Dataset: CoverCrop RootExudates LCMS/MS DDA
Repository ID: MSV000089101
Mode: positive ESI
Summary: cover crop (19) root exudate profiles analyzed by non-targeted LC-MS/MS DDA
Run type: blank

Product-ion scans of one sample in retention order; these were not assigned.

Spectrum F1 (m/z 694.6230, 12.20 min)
311.2927 100
309.2770 73
309.2878 32
310.2809 15
678.5102 10
645.3677 8
311.3157 7
300.2148 7
312.2916 7
369.0903 7
156.9613 7
231.1590 6
116.0821 6
511.5361 6
654.9929 6
381.8199 5
563.3760 5
677.5275 5
215.9867 5
532.3191 5
344.0335 5
431.2773 5

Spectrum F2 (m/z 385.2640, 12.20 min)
301.1047 100
385.2650 91
346.0415 54
123.1194 51
244.1828 51
135.0250 49
119.0906 46
214.0929 46
258.9931 46
304.1930 43
301.1798 42
133.9243 38
194.1041 37
367.2766 37
328.2997 35
239.1243 34
79.0504 32
135.1155 32
227.0694 32
240.9718 32
137.1288 31
147.0773 31

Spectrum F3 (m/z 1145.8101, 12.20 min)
1145.8048 100
384.1970 12
413.1294 7
961.2623 7
432.0619 7
1092.4095 7
1104.8409 7
800.8417 6
1140.6654 6
857.8279 6
860.7812 6
443.3620 5

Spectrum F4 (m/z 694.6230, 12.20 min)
311.2968 100
309.2747 65
309.2926 45
310.2910 25
312.2968 23
500.3283 17
550.0276 16
310.2788 13
312.3144 13
175.1404 7
366.8457 6
521.3348 6
460.3348 6
574.3181 5
182.0813 5
553.4803 5
445.2867 5
581.1349 5
373.1914 5
562.8548 5
626.4335 5
389.1688 4

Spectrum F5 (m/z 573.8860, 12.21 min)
474.3255 100
556.4025 62
540.3466 29
426.3159 28
281.2408 27
318.2585 26
446.3362 24
540.8620 21
323.1508 20
186.1204 19
429.3020 18
541.3673 17
557.3854 16
172.1058 16
141.1120 15
387.1157 15
407.2587 15
491.6903 15
127.0578 14
178.1160 14
422.1398 14
422.2417 14

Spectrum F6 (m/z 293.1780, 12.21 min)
120.8894 100
222.1237 80
263.0805 73
145.1429 62
195.0751 56
181.0971 51
250.1507 51
223.1439 49
133.0969 47
202.0535 47
279.1915 47
91.0571 44
137.0620 44
170.0897 44
209.0872 44
279.2016 44
175.1472 42
264.1723 42
265.1809 42
189.1622 40
209.1183 40

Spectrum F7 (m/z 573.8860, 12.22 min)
166.1013 100
555.3037 65
474.3157 59
556.4033 35
557.4025 33
166.0960 33
540.8492 31
540.3444 30
538.4041 28
551.6527 28
448.2101 27
540.8713 27
503.3061 23
175.1329 22
363.2408 21
235.1726 20
512.4698 20
357.1460 18
524.3778 18
387.6628 17
417.2806 17
490.9303 17

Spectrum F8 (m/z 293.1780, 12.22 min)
209.1163 100
250.1453 75
207.1160 72
159.0804 69
223.1339 69
235.1274 67
278.0969 67
88.0187 64
190.1607 64
205.1393 64
147.1092 61
112.1080 58
109.0974 56
119.0820 56
161.1105 56
183.0317 56
197.1182 56
201.0596 56
224.1403 56
279.2119 53
122.0992 50
222.0810 50

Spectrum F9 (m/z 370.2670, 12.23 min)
313.0060 100
188.1226 85
354.2410 70
112.0442 60
237.1442 55
156.0509 52
230.1422 52
267.0020 52
117.0554 50
289.1385 50
181.1191 47
288.1193 47
353.3099 47
106.0646 45
180.1035 45
289.0741 45

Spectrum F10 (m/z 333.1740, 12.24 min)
123.1190 100
129.9880 76
123.0873 74
111.0795 68
292.2180 68
121.0994 66
277.1972 66
331.2299 66
277.1249 58
246.1135 55
222.1301 53
263.2255 53
288.1916 53
204.1383 50
133.0977 47
213.1237 47
247.0592 47

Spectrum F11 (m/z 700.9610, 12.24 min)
700.9663 100
675.6884 10
332.0085 10
561.5012 10
467.1459 8
527.3221 8
231.0998 8
497.3348 8
108.0868 8
283.1666 7
609.8741 7
133.0846 7
318.2228 6
692.8414 6
128.0580 6
658.5825 5
665.1497 5
531.0264 5
627.3540 5
312.1272 5
527.9894 5
533.7629 5

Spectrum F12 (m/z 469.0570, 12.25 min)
309.8961 100
327.0046 54
387.1751 41
369.9153 40
134.0901 32
370.1051 31
89.0615 29
118.8423 29
135.0479 28
249.0179 28
224.1274 27
410.8837 27
442.2065 27
155.9646 26
387.2661 26
441.3716 26
133.0874 24
227.9993 24
259.1287 24
429.2241 24
80.9493 23

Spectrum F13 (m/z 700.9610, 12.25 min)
700.9697 100
233.1835 26
655.4314 23
413.1936 11
133.0891 10
112.1194 10
140.1484 10
509.9872 8
540.4598 8
696.3802 8
532.7252 7
563.1208 7
688.2541 7
179.9776 7
272.0644 7
558.3846 7
619.3372 7
622.5102 7
179.9672 7
216.9349 7
155.0668 6
465.4346 6

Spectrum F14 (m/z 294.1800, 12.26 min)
193.1344 100
280.1414 65
196.1145 52
258.2008 47
191.1053 44
125.0245 43
117.0698 42
205.0810 33
208.1109 32
266.1809 31
137.0200 30
267.2379 30
227.0777 29
252.9635 29
264.1691 27
261.9590 26
107.0876 23
122.0985 23
134.0703 23
140.0446 23
155.0829 23
133.0697 22

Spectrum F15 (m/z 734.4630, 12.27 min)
734.4736 100
693.2888 11
514.1118 6
521.1580 5
112.1180 5
368.7204 5
593.5335 4
700.6041 4
613.4362 4
127.1497 4
480.2528 4
719.4634 4
364.9441 3
435.2004 3
240.1125 3
427.2278 3
441.1768 3
284.2671 3
311.1315 3
371.1272 3
479.2424 3
589.3640 3

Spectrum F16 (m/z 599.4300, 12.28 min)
564.3738 100
122.1039 55
344.1677 48
443.1007 47
372.0706 43
571.5106 37
89.0611 29
264.1607 29
155.0676 25
461.2273 25
347.1855 24
448.3936 24
458.1136 24
542.3473 24
558.9765 24
553.4364 23
572.3521 23
101.0953 22
103.0396 22
321.2537 22
483.3419 22

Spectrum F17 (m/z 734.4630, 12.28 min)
210.1868 100
694.2705 73
473.2443 56
550.5803 52
457.1458 49
441.3496 43
415.2305 41
458.2723 38
712.8284 38
480.2539 37
677.0818 37
175.1290 35
561.0862 35
689.4543 35
185.1198 33
395.1747 33
694.9279 33
167.9909 32
398.8212 32
464.3552 32
511.1126 30
609.3387 30

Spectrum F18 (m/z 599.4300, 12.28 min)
133.0901 100
540.3575 86
89.0585 70
199.1525 68
385.2492 60
464.8058 51
259.2095 49
135.0854 46
581.4238 46
322.1612 44
343.3469 44
421.1762 44
329.1277 42
471.2329 42
244.1638 40
527.3648 40
349.1506 39
480.3399 39
121.1012 37
370.8593 37
297.1660 35
300.2140 35

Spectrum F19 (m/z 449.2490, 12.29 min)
369.3017 100
369.2921 36
370.3095 25
368.2980 14
409.0779 9
444.3053 9
210.1927 9
166.0901 8
409.2454 8
363.9286 7
409.2609 7
360.3244 6
370.2878 6
208.9467 6
122.0917 6
227.9993 6
409.3061 6
366.9738 5
148.0872 5
79.0520 5
192.0212 5
200.8600 5

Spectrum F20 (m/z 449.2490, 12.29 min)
369.2971 100
370.2909 18
409.2527 12
423.2499 10
409.2347 9
69.0719 8
95.0558 8
211.1493 7
144.0730 7
106.9483 6
312.2412 6
351.1919 5
367.1977 5
408.2470 5
213.1132 5
259.0992 5
223.0547 4
360.3168 4
408.3055 4
409.2718 4
208.9931 4
343.0178 4

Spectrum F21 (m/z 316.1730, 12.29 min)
301.1451 100
121.0733 87
177.0584 72
176.7952 64
201.1286 64
169.0992 62
183.0990 62
247.1535 62
272.1383 62
115.9852 59
233.9672 56
122.0962 51
188.0318 49
200.1068 49
287.1235 49
300.1095 46

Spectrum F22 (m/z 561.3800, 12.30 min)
561.3811 100
543.2466 39
249.1079 28
544.3372 28
180.1424 26
233.1102 25
137.0589 23
543.4603 23
246.0868 17
521.2366 17
123.9384 17
228.0380 16
406.2532 16
481.8289 16
155.0422 15
263.2245 15
520.2939 15
179.1000 14
344.8746 14
377.1796 14
503.3962 13
142.0606 12

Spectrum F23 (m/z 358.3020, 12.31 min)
131.0995 100
223.0696 66
273.1670 64
116.0479 59
161.0548 56
342.2108 51
230.0638 49
142.9955 41
187.1146 38
220.1309 38
116.0564 36
203.0906 36
97.0994 34
244.2000 34
291.1917 34
164.0689 33
175.1323 33
301.0839 33
317.2132 33
107.0862 31
259.0760 31
131.0848 30

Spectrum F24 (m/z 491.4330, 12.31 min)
154.1249 100
171.1507 47
280.0263 11
119.0846 8
155.1249 8
474.4587 7
473.4290 6
451.1171 5
431.2936 5
383.1345 5
294.1868 5
409.8194 5
99.0442 4
155.1347 4
439.3953 4
137.1031 4
151.1143 4
152.1192 4
267.1942 4
342.3129 4
450.9644 4
67.0513 4

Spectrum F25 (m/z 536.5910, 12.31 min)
392.2473 100
414.8061 84
206.9254 60
457.7747 54
491.8159 54
366.0958 49
432.8323 49
277.0119 47
467.2714 44
496.2930 42
413.8138 39
496.3422 39
163.1535 37
225.1629 35
320.2101 35
527.4609 35
251.1290 33
281.0509 33
413.0847 33
217.0806 32
438.9329 32
455.2417 32

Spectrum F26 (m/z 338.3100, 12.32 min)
256.2656 100
338.3140 86
138.0599 56
211.1325 50
97.0667 48
217.1632 48
185.0176 46
241.0138 43
97.1021 41
149.0609 41
239.1422 39
74.1004 37
174.0941 37
268.1386 34
150.0904 31
256.1676 31
55.0540 30
256.2566 30
109.0985 28
232.9900 28
178.1269 26
214.1250 26

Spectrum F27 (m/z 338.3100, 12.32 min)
320.3391 100
293.2194 88
257.1410 75
256.2655 66
151.0818 61
170.0985 45
159.0940 42
86.9473 40
240.1401 40
297.1416 40
266.1948 38
257.2585 35
177.0895 34
123.0344 32
80.9517 31
140.0680 31
138.0996 29
278.1779 29
110.1031 27
164.0240 27
93.0683 26
133.1051 26

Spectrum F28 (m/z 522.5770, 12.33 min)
481.3251 100
482.3311 29
95.0881 14
239.2457 9
481.3582 8
201.1297 8
481.2869 7
441.2280 7
129.0947 7
477.2171 7
328.0614 6
397.2014 6
90.9766 6
239.2363 6
207.0023 6
266.1403 6
461.2816 6
483.1815 6
165.9264 6
257.1744 6
325.0195 6
430.2156 6

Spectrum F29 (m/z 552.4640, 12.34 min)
270.0444 100
534.4150 60
191.1138 57
144.9892 48
479.3835 35
118.0967 34
213.0668 33
315.2754 32
515.3470 30
435.2819 28
497.5930 28
123.1141 27
177.1058 27
200.0556 27
507.3623 27
517.2803 27
201.1283 25
231.0301 25
297.8142 25
385.2138 25
484.3387 25
231.0744 24

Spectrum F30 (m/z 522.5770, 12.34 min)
481.3447 100
377.2748 31
481.3203 23
482.3203 21
465.3353 21
95.0835 20
482.3374 17
135.0099 16
104.1071 15
247.0425 15
262.1438 14
117.9564 14
375.1501 14
460.2938 13
207.1368 12
81.0702 11
465.0859 11
156.1046 11
327.2189 11
397.1935 11
403.2726 11
434.3247 11

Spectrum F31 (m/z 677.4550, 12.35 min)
677.4591 100
619.3615 18
516.5490 17
407.0363 15
609.9614 13
369.0557 7
156.1063 7
492.0669 7
391.2463 7
616.3610 6
361.0005 6
299.9667 6
612.3917 6
261.2281 6
246.0258 5
636.3642 5
273.1884 5
441.0910 5
549.1176 5
591.2468 5
159.1304 5
387.2379 5

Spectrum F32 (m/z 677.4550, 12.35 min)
437.4444 100
520.3129 91
514.3895 58
522.3757 58
610.3788 55
341.0664 52
186.1236 51
399.2717 40
367.1939 37
559.3018 37
496.8537 36
633.3564 36
647.8899 34
143.1087 31
377.1664 28
581.2957 28
650.3555 28
452.2345 27
477.2321 27
536.4512 27
571.3478 27
580.2931 27

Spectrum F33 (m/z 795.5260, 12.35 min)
795.5342 100
714.9515 4
719.4248 4
603.4056 4
686.8160 3
612.3727 3
600.8913 3
233.1815 3
617.1401 3
458.9729 3
778.5932 3
413.2447 3
475.8065 3
569.9589 3
609.9503 3
638.6372 3
182.1577 2
489.2888 2
622.4558 2
702.6115 2
782.4915 2

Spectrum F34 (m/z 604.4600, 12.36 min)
283.1456 100
427.3644 97
407.3213 83
142.0260 80
389.2590 74
491.2679 71
189.0559 69
101.0593 57
376.3142 57
586.3162 57
319.1473 54
361.0900 54
238.9582 51
253.9000 51
278.1929 51
289.2039 51
376.3285 51
516.4289 51
569.4258 51

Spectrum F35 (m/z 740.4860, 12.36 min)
740.4941 100
200.0887 8
731.5323 6
608.2755 6
265.1104 5
648.0364 4
399.1984 4
633.3726 4
375.2249 4
671.4201 4
358.1748 3
435.2585 3
600.5109 3
431.2547 3
595.4296 3
697.4895 3
192.0084 3
292.9074 3
656.3488 3
694.0115 3
707.4482 3
331.2387 3

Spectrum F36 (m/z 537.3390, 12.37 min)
537.3450 100
164.9299 65
97.1037 59
262.1342 57
285.1787 52
155.0670 42
497.3073 32
496.3157 31
296.1593 29
145.0225 27
206.8885 27
383.1154 27
204.1793 26
403.2314 26
497.2917 26
285.1369 25
486.8462 25
471.2378 23

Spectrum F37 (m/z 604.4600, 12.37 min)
568.4139 100
405.2055 95
561.5200 81
376.3052 76
515.3747 76
596.3306 68
289.1750 62
390.2714 57
546.3133 57
456.8489 54
197.0190 51
491.4074 51
522.9387 51
356.1782 49
389.1957 49
394.2303 49
433.2505 49
559.4611 49

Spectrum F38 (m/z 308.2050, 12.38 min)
308.2021 100
143.0851 47
107.0932 41
161.1344 39
237.1646 38
163.0698 36
293.2261 35
179.0825 30
111.0400 27
173.0321 27
207.0308 27
278.1019 27
290.2040 27
191.1334 26
224.1295 26
266.1847 26
103.0507 24
127.0713 24
195.1063 24
225.1404 24
262.0716 24

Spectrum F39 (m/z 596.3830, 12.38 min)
392.0817 100
358.3321 59
519.2316 53
235.0672 49
284.2625 47
103.0760 45
196.1317 43
340.3428 43
133.0407 41
292.1648 41
341.3609 41
428.1318 41
537.3640 41
561.3513 41
272.0989 39
466.8406 39
551.4311 39
131.1035 37
295.1022 37
371.9646 37
396.2209 37

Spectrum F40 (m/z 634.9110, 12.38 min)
391.7625 100
564.2229 53
548.3668 48
500.2596 44
265.0819 38
483.6869 30
592.3494 29
594.2559 29
139.1148 27
246.9788 27
572.8207 27
162.1345 26
184.0731 26
463.2187 26
221.0465 25
264.1923 25
516.2695 25
525.2101 25
530.4420 25
314.8465 23

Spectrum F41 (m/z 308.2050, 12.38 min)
150.0715 100
308.2005 98
292.1864 72
120.0099 70
123.9671 70
210.0919 60
226.0594 53
238.1598 49
137.0684 47
171.1097 47
251.1662 47
291.1714 47
135.1108 44
208.1480 44
222.1216 44
253.1952 44
293.1314 44
143.0834 42
173.0963 42

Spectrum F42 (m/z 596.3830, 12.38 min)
283.2701 100
455.2462 82
231.1095 78
362.2158 68
407.2278 68
521.4064 58
475.9984 53
256.2614 50
370.1446 47
419.1657 40
184.1106 38
312.1248 38
443.3833 38
244.1712 37
473.1688 35
337.1464 33
340.3546 33
348.8287 33
471.1986 33
177.0232 32
221.1377 32
379.1081 32

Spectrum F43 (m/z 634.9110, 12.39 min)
593.4396 100
393.2686 98
618.4859 82
461.2532 78
434.9861 76
506.9842 76
295.1815 73
456.3488 73
522.2231 64
590.4060 64
205.1551 56
435.2066 53
145.1031 51
562.5185 49
290.0430 47
378.7574 47
517.3438 42
595.3045 42
109.0679 40
169.1016 40
268.0785 40
493.3066 40

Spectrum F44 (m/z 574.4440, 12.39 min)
556.4633 100
207.0089 59
557.4547 33
556.4454 32
535.2798 29
574.4449 29
556.4901 27
266.2009 24
314.7240 24
538.4606 23
99.0824 22
266.1614 22
530.3435 21
462.1203 19
223.1249 15
154.0875 13
521.4487 13
501.3036 13
293.1334 12
190.1043 12
521.4330 12
252.1716 11

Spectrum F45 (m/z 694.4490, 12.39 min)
506.3637 100
223.8770 80
318.9609 76
338.1472 72
392.1580 72
472.1349 65
438.2183 61
217.9373 57
381.1862 57
525.2605 57
680.7580 57
415.2282 54
437.2308 54
487.5664 54
655.0032 54
669.8116 54
311.2988 52
581.3030 52
640.8601 52
556.7190 50
667.1445 50
505.3294 48

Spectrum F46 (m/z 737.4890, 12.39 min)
277.7174 100
549.4893 53
281.1615 52
411.2770 37
597.4843 37
681.1033 37
602.3837 35
693.4498 33
393.1180 31
615.8357 31
125.0718 29
210.1482 28
477.4034 28
519.1401 28
651.7962 28
685.4016 28
255.0523 27
691.4652 27
730.3552 27
234.0760 25
402.0481 25
421.9137 25

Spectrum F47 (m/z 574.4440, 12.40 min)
556.4572 100
266.1619 52
539.4038 36
137.0705 34
172.0974 30
538.4526 28
557.4578 27
536.3552 25
280.1947 19
520.4376 19
130.0904 18
137.0565 18
154.0849 18
366.3635 18
402.3456 18
154.0757 17
95.0468 16
392.1219 16
411.1887 16
123.1134 16
217.0454 16
343.2075 16

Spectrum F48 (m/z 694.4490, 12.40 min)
211.1442 100
311.3075 86
164.1016 65
176.0505 57
302.8264 57
675.1961 53
642.7721 51
666.4109 51
360.1788 49
611.2115 49
288.1403 47
272.1543 45
473.5378 45
550.4908 45
684.4103 45
473.8367 43
476.2982 43
488.2949 43
505.3487 43
610.4926 43
620.4207 43
315.0930 41

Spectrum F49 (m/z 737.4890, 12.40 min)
737.4888 100
488.1553 13
322.2883 13
255.0662 12
596.6906 11
164.0074 10
567.8001 8
695.7365 7
494.1123 7
695.4360 7
599.1476 6
649.5026 6
697.4752 6
698.4156 6
447.2417 5
474.0994 5
683.2330 5
735.6713 5
468.1481 5
564.7891 4
616.4996 4
657.0022 4

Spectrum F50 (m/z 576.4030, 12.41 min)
281.2013 100
305.2599 56
568.8414 49
536.3793 42
214.9892 41
448.3347 41
219.1731 40
415.7426 39
509.3704 35
467.2841 34
219.1661 33
278.9066 33
559.4822 32
281.0701 31
299.9997 31
160.0107 29
121.1080 28
189.1634 28
275.0820 28
362.1152 28
509.4063 28
287.2404 27

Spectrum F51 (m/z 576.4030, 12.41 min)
295.1590 100
207.0669 82
250.1507 60
289.0509 60
180.1107 56
507.3880 56
403.1074 53
266.1542 51
256.8371 49
476.9875 49
302.8201 47
320.1929 45
205.1525 44
247.2484 44
531.3682 44
535.3666 42
547.3595 42
287.1210 40
399.2347 40
450.8580 40
466.3123 40
477.8326 38

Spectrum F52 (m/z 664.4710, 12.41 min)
523.4715 100
664.4755 55
524.4794 41
524.4664 18
548.3115 18
74.1002 8
137.1415 7
553.3731 6
571.4849 5
513.3077 5
254.0077 5
404.1965 5
284.7760 4
434.4529 4
140.9561 4
496.2720 4
504.3820 4
620.3358 4
208.9097 4
231.9852 4
232.0597 4
311.2850 4

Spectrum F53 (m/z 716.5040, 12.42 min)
575.5090 100
576.5142 23
341.2119 14
716.5108 12
163.1555 10
699.7319 8
553.3743 8
512.1394 7
581.3834 7
589.6545 6
702.5155 6
415.1343 6
641.6184 6
259.0958 6
175.0994 6
397.7526 6
281.0439 5
325.2649 5
561.5555 5
530.0728 5
130.1569 5
361.4111 5

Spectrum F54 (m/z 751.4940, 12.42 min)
751.5004 100
441.7874 5
571.4830 4
651.3427 4
615.1907 4
319.2591 4
465.8408 3
597.3398 3
630.4384 3
166.0934 3
549.3687 3
608.4584 3
725.0183 3
504.0609 3
634.0351 3
663.4896 3
742.3525 3
747.5153 3
93.0696 3
139.0697 3
441.8109 3
575.5137 3

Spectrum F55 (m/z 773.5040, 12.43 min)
773.4966 100
231.0779 16
590.1896 16
197.1393 14
338.2337 14
692.9754 14
445.9015 13
589.4363 13
688.9185 13
755.5811 13
311.2242 12
606.4351 12
96.9207 12
159.1325 12
375.3151 12
413.1603 12
448.2961 12
615.2926 12
430.1654 11
512.2929 11
628.9488 11
732.9796 11

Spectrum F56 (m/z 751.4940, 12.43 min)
668.9793 100
161.0766 78
117.0971 73
363.2547 52
226.1643 45
307.1940 42
638.0994 42
542.2989 40
590.3985 40
393.3454 38
397.2179 38
554.7856 37
127.0997 35
140.0704 35
671.4465 35
724.1417 35
122.0944 33
181.0915 33
534.9933 33
639.1846 33
241.1837 30
688.5494 30

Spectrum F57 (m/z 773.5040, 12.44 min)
773.5101 100
640.2565 21
547.3635 10
508.0727 10
646.2835 9
724.3746 9
175.0095 7
323.2180 7
399.0953 7
740.0036 7
632.6108 7
568.9571 6
247.1934 6
744.4069 5
378.1438 5
519.1339 5
295.1027 5
435.7023 5
700.6395 5
538.3216 4
723.2022 4
117.0905 4

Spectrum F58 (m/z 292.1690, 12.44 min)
151.1154 100
208.1180 85
278.0857 74
121.0753 54
263.1752 54
244.1104 50
151.0741 47
262.1736 46
222.1277 39
271.9581 39
220.1212 38
234.1378 38
95.0888 36
185.1175 34
201.0522 30
252.2338 30
277.0938 30
139.1128 27
185.1303 27
262.0888 27
277.1978 27
124.0368 26

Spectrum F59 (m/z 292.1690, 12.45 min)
207.1107 100
277.0936 90
200.1145 59
232.1581 58
91.0539 54
235.0583 32
192.0932 27
250.1571 26
292.1694 25
107.0487 23
178.1143 23
223.1320 23
248.1459 23
147.1132 22
121.0758 21
222.1277 21
133.1000 19
235.1414 19
251.1290 19
185.0524 18
199.0604 18
234.1228 18

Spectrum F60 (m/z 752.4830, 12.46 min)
752.4849 100
665.4041 16
179.1354 15
391.1691 11
435.2638 10
345.8962 10
198.9979 9
536.3342 8
681.4022 8
735.5356 8
401.1911 8
417.0945 8
567.4196 8
689.8937 8
407.1693 8
497.1008 8
597.3282 8
622.2824 8
722.4285 8
744.9391 8

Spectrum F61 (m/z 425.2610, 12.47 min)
147.1181 100
385.3078 77
121.1008 68
175.1429 62
384.2521 57
227.1864 55
79.0571 53
383.2600 53
343.1373 51
377.2161 51
385.1859 51
210.0889 49
378.2269 49
227.0809 47
203.0747 45
408.3770 45
173.0550 43
253.2792 43
344.1776 43
384.2040 43
175.0498 40
209.1765 40

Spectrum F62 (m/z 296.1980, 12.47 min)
256.2619 100
215.1412 54
238.1664 49
176.0586 41
172.1154 39
296.1996 35
221.1209 34
255.1547 34
215.0269 32
173.1196 31
226.1649 31
81.0688 30
93.0726 29
239.0966 29
281.0515 29
292.2102 29
112.9576 27
100.0782 26
144.1418 26
171.1199 26
137.0546 25
95.0825 24

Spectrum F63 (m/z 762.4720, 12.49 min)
388.1424 100
705.3651 94
594.3083 83
627.4544 81
671.4788 61
690.4476 53
721.3630 44
389.1176 42
392.3073 42
653.3598 42
716.4741 42
505.1607 39
403.2531 38
313.0424 36
344.2146 34
382.9425 34
375.0713 33
83.0866 31
363.2626 30
561.3195 30
728.8976 30
238.1514 28
